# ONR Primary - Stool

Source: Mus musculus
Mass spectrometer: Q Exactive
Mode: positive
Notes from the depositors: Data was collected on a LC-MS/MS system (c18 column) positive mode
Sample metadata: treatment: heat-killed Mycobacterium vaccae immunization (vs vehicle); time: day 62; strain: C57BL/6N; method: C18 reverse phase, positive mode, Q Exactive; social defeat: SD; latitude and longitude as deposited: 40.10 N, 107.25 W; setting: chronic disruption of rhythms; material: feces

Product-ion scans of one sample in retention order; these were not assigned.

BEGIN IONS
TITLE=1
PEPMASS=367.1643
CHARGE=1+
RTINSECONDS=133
84.081 100
147.092 125
281.150 999
350.135 124
END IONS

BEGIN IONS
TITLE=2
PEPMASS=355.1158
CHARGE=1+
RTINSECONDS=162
64.073 51
84.081 66
85.031 63
196.145 157
355.116 999
END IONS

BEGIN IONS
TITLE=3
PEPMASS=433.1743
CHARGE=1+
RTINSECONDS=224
135.051 50
156.917 57
316.340 55
433.170 999
END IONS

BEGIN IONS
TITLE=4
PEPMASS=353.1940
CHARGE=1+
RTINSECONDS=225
53.978 66
57.080 68
59.076 65
95.086 155
107.085 113
145.100 101
183.118 99
185.132 126
211.149 152
225.164 108
241.159 103
335.237 140
336.238 107
353.197 999
END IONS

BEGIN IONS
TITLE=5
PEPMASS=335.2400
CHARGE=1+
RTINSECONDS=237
70.041 50
81.070 100
82.890 62
85.029 70
95.086 69
157.101 75
175.146 65
209.133 103
213.164 60
269.202 65
293.193 74
317.224 94
335.237 999
END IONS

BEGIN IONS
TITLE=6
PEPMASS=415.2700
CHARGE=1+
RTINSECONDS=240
102.092 115
153.012 60
401.799 70
415.267 999
END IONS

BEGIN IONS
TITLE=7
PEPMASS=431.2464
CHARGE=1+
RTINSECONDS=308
55.720 348
59.352 368
63.060 380
63.699 414
220.580 434
239.449 601
301.626 424
413.266 999
END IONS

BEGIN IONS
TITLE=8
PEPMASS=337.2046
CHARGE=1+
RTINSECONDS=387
81.070 18
95.086 18
301.795 16
319.195 172
337.205 999
END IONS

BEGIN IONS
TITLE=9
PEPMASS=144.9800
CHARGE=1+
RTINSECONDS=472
62.929 230
103.956 138
121.966 999
144.982 34
END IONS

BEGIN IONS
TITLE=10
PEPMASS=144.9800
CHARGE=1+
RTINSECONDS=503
62.929 186
103.956 143
121.966 999
144.982 30
END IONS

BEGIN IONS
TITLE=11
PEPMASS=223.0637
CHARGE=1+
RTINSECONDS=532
84.107 675
98.133 659
106.079 611
123.878 747
223.064 999
END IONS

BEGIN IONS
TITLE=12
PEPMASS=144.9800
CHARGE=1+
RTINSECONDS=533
62.930 214
103.956 143
121.966 999
144.982 29
END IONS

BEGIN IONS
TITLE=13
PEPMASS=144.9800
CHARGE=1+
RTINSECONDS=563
62.929 195
103.956 133
121.966 999
144.982 36
END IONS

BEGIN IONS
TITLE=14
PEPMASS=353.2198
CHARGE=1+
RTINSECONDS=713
66.044 23
83.060 21
90.122 20
124.087 211
148.087 157
230.140 999
231.144 31
307.378 26
END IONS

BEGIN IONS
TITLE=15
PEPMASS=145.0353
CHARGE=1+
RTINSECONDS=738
62.930 41
84.960 138
97.008 94
103.956 36
121.966 259
122.019 999
140.030 38
END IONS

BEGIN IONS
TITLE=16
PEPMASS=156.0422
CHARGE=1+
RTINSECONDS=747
72.938 468
73.938 60
74.097 85
84.926 66
90.948 123
113.963 564
114.965 64
115.964 68
131.974 246
132.958 128
142.967 77
156.042 999
END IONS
